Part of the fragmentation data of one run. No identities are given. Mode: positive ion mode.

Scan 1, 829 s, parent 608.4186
**Weak (below 10%)** 83.0851 121.0979 125.0881 131.0887 161.1309 236.2081 251.2348 278.2341 279.2394 284.2658 292.2970 324.2916 387.3220 395.3145 571.5505 592.5618 605.3758 605.4289 605.5267 606.4143 606.6088
**Strong (above 30% of base peak)** 608.4210

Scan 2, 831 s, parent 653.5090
**Weak (below 10%)** 233.1529 241.1918 247.1669 264.2653 265.2691 271.3083 275.1613 283.2886 346.2461 395.3404 608.3569 608.4261 609.4348 634.6556 635.5589 638.6284 648.1628 650.0967 650.4352 651.4855 651.5395
**Strong (above 30% of base peak)** 653.5110

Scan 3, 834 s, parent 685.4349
**Weak (below 10%)** 149.1365 166.1355 264.2664 265.2699 282.2814 283.2808 284.2760 294.1531 300.2803 303.2026 328.0943 628.6238 657.9410 664.6295 665.6166 681.5522 682.5523 683.4703 683.6501
**Medium (10-30%)** 682.6326 683.5541
**Strong (above 30% of base peak)** 685.4363

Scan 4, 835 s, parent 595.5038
**Weak (below 10%)** 166.1713 168.1486 245.1745 279.2969 282.2757 329.3319 330.3281 340.3804 341.3459 418.3853 433.6909 465.2401 574.5267 575.5436 591.5120 592.5363 593.4039 593.4988 593.6009
**Medium (10-30%)** 310.3090 328.3218
**Strong (above 30% of base peak)** 595.5043

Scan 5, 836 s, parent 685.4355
**Weak (below 10%)** 119.0848 121.0991 226.1252 263.1632 264.2676 265.2686 282.2824 296.1779 300.2955 301.3057 497.2719 664.6199 665.4655 665.6381 681.5103 681.5475 682.4222 682.5403 683.6362
**Medium (10-30%)** 682.6372 683.5494
**Strong (above 30% of base peak)** 685.4355

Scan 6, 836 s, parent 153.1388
**Weak (below 10%)** 152.0708 152.1249
**Strong (above 30% of base peak)** 153.1382

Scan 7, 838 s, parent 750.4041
**Weak (below 10%)** 86.0986 87.0530 132.1023 159.1471 164.0084 613.5551 679.6255 695.3486 709.2455 713.3684 746.5150 746.5980 746.8535 747.5151 748.6066
**Medium (10-30%)** 184.0760 693.3558 712.3817 747.6043
**Strong (above 30% of base peak)** 709.3790 710.3818 711.3824

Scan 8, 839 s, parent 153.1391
**Weak (below 10%)** 97.0749 113.0704 136.0869
**Medium (10-30%)** 125.0784
**Strong (above 30% of base peak)** 153.1414

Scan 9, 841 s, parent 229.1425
**Weak (below 10%)** 119.9744 160.9524 161.9661 163.9660 164.8070 187.0977 187.9867 212.0879
**Medium (10-30%)** 186.9854
**Strong (above 30% of base peak)** 229.1436

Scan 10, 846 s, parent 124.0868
**Weak (below 10%)** 123.9644 124.0241 124.0428
**Medium (10-30%)** 123.0921
**Strong (above 30% of base peak)** 124.0870

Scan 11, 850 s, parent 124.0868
**Weak (below 10%)** 81.4517
**Strong (above 30% of base peak)** 124.0867

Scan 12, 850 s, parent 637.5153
**Weak (below 10%)** 135.1150 220.1403 223.2088 233.2301 273.1849 297.1855 306.2043 309.2734 330.2536 331.2553 361.3052 405.3715 447.3558 501.4602 551.3924 634.4426 634.4875 634.5409 635.3959 635.4983 635.5699
**Strong (above 30% of base peak)** 637.5161

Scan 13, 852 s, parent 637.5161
**Weak (below 10%)** 228.8230 264.2685 273.1835 307.2688 308.2729 309.2974 330.2563 331.2581 332.2682 367.1425 419.4070 439.4137 570.4855 618.5464 620.8370 621.6000 634.4850 634.7219 635.4260 635.5818
**Medium (10-30%)** 635.5008
**Strong (above 30% of base peak)** 637.5156

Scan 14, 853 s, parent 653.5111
**Weak (below 10%)** 119.0861 155.1020 157.1230 192.0606 194.0910 262.1792 291.2464 330.2477 330.7369 348.2713 465.3741 503.2940 505.3369 571.4247 571.5064 588.9633 591.5443 632.6235 636.9698 651.4459 651.5082
**Strong (above 30% of base peak)** 653.5087

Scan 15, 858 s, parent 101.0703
**Medium (10-30%)** 100.0872
**Strong (above 30% of base peak)** 101.0700

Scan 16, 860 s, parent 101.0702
**Weak (below 10%)** 101.4157
**Medium (10-30%)** 101.0005
**Strong (above 30% of base peak)** 101.0687

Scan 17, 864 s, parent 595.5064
**Weak (below 10%)** 106.0745 264.2717 266.2910 267.2658 282.2885 300.2984 310.2589 310.3129 328.3304 329.3219 337.1653 340.3517 371.2384 425.4044 547.5552 575.3646 575.5408 576.5669 577.5805 578.6262 593.4996
**Strong (above 30% of base peak)** 595.5060

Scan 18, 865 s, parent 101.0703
**Strong (above 30% of base peak)** 101.0705

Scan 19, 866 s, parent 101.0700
**Strong (above 30% of base peak)** 101.0705

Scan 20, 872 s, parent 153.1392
**Weak (below 10%)** 82.0640
**Strong (above 30% of base peak)** 153.1393

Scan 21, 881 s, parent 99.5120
**Weak (below 10%)** 92.9492 96.0077
**Medium (10-30%)** 89.0025 98.0039
**Strong (above 30% of base peak)** 88.0050 97.0091

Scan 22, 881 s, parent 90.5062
**Weak (below 10%)** 88.9843
**Medium (10-30%)** 77.9134
**Strong (above 30% of base peak)** 78.9973 87.0018 88.0032

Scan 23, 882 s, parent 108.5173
**Weak (below 10%)** 75.0001 85.0887 88.0044 89.9526 90.9485 95.0165 97.0098 99.0131 102.9422
**Medium (10-30%)** 105.0117
**Strong (above 30% of base peak)** 87.0038 96.0079 98.0122

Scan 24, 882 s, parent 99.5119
**Weak (below 10%)** 77.9921 79.0176 82.0515 86.9878 88.9995 92.9432 93.9564 97.9833
**Medium (10-30%)** 78.9991 87.0037 96.0093 98.0060
**Strong (above 30% of base peak)** 88.0035 97.0093

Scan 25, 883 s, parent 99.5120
**Weak (below 10%)** 78.0016 78.9984 90.9431
**Medium (10-30%)** 89.0009 98.0088
**Strong (above 30% of base peak)** 87.0040 88.0028 96.0079 97.0093

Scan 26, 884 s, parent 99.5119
**Weak (below 10%)** 78.9982 80.0054 88.0217
**Medium (10-30%)** 77.9969 89.0023 98.0073
**Strong (above 30% of base peak)** 87.0041 88.0028 96.0084 97.0085

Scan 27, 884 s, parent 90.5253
**Weak (below 10%)** 77.9975 79.0039 79.0196 82.0027 83.9961 89.0072
**Medium (10-30%)** 88.0050 88.0231
**Strong (above 30% of base peak)** 87.0037

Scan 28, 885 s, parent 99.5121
**Weak (below 10%)** 74.9355 78.9245 79.0190 87.8995 92.0127
**Medium (10-30%)** 77.9982 89.0018 97.0282 98.0045
**Strong (above 30% of base peak)** 87.0035 88.0038 96.0082 97.0081

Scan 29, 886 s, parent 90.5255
**Weak (below 10%)** 77.0740 78.9985 79.0168 87.9359 89.0019
**Medium (10-30%)** 88.0038 88.0220
**Strong (above 30% of base peak)** 87.0030

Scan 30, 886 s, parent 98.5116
**Weak (below 10%)** 91.0095 92.0246 95.0315
**Medium (10-30%)** 77.9976 88.0047 88.0242 90.9467 97.0059
**Strong (above 30% of base peak)** 87.0026 96.0077

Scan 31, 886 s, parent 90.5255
**Weak (below 10%)** 77.9976 78.9966 79.0188 88.9971
**Medium (10-30%)** 88.0044
**Strong (above 30% of base peak)** 87.0030 88.0226

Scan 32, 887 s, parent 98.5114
**Weak (below 10%)** 82.9973 95.0123
**Medium (10-30%)** 79.0175 86.0072 88.0002 88.9538 92.9806 96.9985
**Strong (above 30% of base peak)** 87.0035 96.0078

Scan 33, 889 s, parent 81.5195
**Medium (10-30%)** 78.9995
**Strong (above 30% of base peak)** 76.5143 79.0173

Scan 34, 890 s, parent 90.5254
**Weak (below 10%)** 78.9979 79.0154 86.9801 88.0021
**Medium (10-30%)** 77.9989 88.0217
**Strong (above 30% of base peak)** 87.0030

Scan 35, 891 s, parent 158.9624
**Medium (10-30%)** 91.9512 97.9675 115.9772 116.9846 117.9648 118.9419 118.9613 129.9539 132.9642 134.9834 134.9973 141.9589 144.0360 149.0135
**Strong (above 30% of base peak)** 113.9632 114.9706 117.9336 128.9503 133.9891 135.9467 146.9614 153.9570

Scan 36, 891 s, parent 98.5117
**Weak (below 10%)** 86.0072 88.0033 89.0036 93.8752 95.0125 97.0023
**Medium (10-30%)** 77.9979
**Strong (above 30% of base peak)** 87.0033 96.0088

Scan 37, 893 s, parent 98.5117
**Weak (below 10%)** 74.9369 87.9993 95.0141 97.0094
**Medium (10-30%)** 90.9482
**Strong (above 30% of base peak)** 87.0030 96.0092

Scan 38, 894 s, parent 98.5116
**Weak (below 10%)** 74.9524 76.9972 82.9958 86.0070 88.0032 90.0102 90.9472 95.0123 95.0283 96.0676 97.0086
**Medium (10-30%)** 77.9970
**Strong (above 30% of base peak)** 87.0028 96.0090

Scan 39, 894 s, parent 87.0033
**Medium (10-30%)** 82.9817 87.0010
**Strong (above 30% of base peak)** 84.0132

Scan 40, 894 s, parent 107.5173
**Medium (10-30%)** 87.0046 88.0268 92.0239 94.0211 95.0165 105.1289
**Strong (above 30% of base peak)** 75.0089 77.0029 84.0138 86.0053 93.0201

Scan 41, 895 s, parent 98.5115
**Weak (below 10%)** 76.9979 77.9979 82.9943 85.9834 86.0066 90.0080 90.9462 95.0092 97.0090
**Strong (above 30% of base peak)** 87.0028 96.0082

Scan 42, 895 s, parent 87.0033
**Weak (below 10%)** 75.0086
**Medium (10-30%)** 74.9748 87.0022
**Strong (above 30% of base peak)** 84.0136

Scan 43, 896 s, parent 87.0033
**Strong (above 30% of base peak)** 75.0092 76.9991 84.0141 87.0014

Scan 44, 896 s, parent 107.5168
**Weak (below 10%)** 88.9315 96.8903 98.9239
**Medium (10-30%)** 95.0114 97.9517 98.0155
**Strong (above 30% of base peak)** 84.0153 86.0061 93.0196

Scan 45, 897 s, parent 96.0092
**Weak (below 10%)** 86.0066 88.0054 90.9469
**Medium (10-30%)** 77.9977
**Strong (above 30% of base peak)** 87.0036 96.0084

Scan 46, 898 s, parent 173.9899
**Medium (10-30%)** 84.9551 98.9725 116.9259 130.9690 131.9512 132.0043 142.9518 149.0108 149.9381 150.0124
**Strong (above 30% of base peak)** 90.9467 108.9614 113.9660 130.9978 131.9740 132.9588 133.9247 149.9603 150.9693 155.9761 159.9674 167.9677

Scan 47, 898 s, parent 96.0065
**Weak (below 10%)** 77.0017 77.9980 82.9951 90.9466
**Medium (10-30%)** 86.0060 96.0093
**Strong (above 30% of base peak)** 87.0036

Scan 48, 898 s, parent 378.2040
**Medium (10-30%)** 74.9499 80.0553 97.1014 127.8636 138.9848 142.9996 152.9613 165.9794 193.9962 238.8407 291.0630 293.9686 306.3635 330.8317 332.1223 333.1627 336.1701 337.1870 357.1967 365.0401
**Strong (above 30% of base peak)** 335.1671 355.1967

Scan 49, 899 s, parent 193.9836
**Weak (below 10%)** 78.0423 89.9392 100.9416 105.0446 107.0514 116.9619 128.9898 153.9464 154.9668 165.0145 170.9177 180.9678 188.9282
**Medium (10-30%)** 90.9466 111.9830 132.9592 146.9750 148.9923 150.9687 155.9753
**Strong (above 30% of base peak)** 164.9855 173.9857

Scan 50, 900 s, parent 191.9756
**Weak (below 10%)** 90.9048 107.0467 108.9574 114.9701 115.9579 116.9633 128.9639 134.9771 141.9763 146.9754 149.0115 150.9692 151.9770 162.9732 165.9897 167.0218 170.9707 172.0210 174.9788
**Medium (10-30%)** 148.9900 162.9890
**Strong (above 30% of base peak)** 164.9857

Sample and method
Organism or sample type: Mus musculus
MS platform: maXis
Material: feces
Health: obese no IgA
Antibiotics: none
Treatment: high-fat diet
Extract: ethanol-water (9:1)
Genotype: Iga knockout
Time: 11 months
Method: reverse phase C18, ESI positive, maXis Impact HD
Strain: C57Bl/6
Data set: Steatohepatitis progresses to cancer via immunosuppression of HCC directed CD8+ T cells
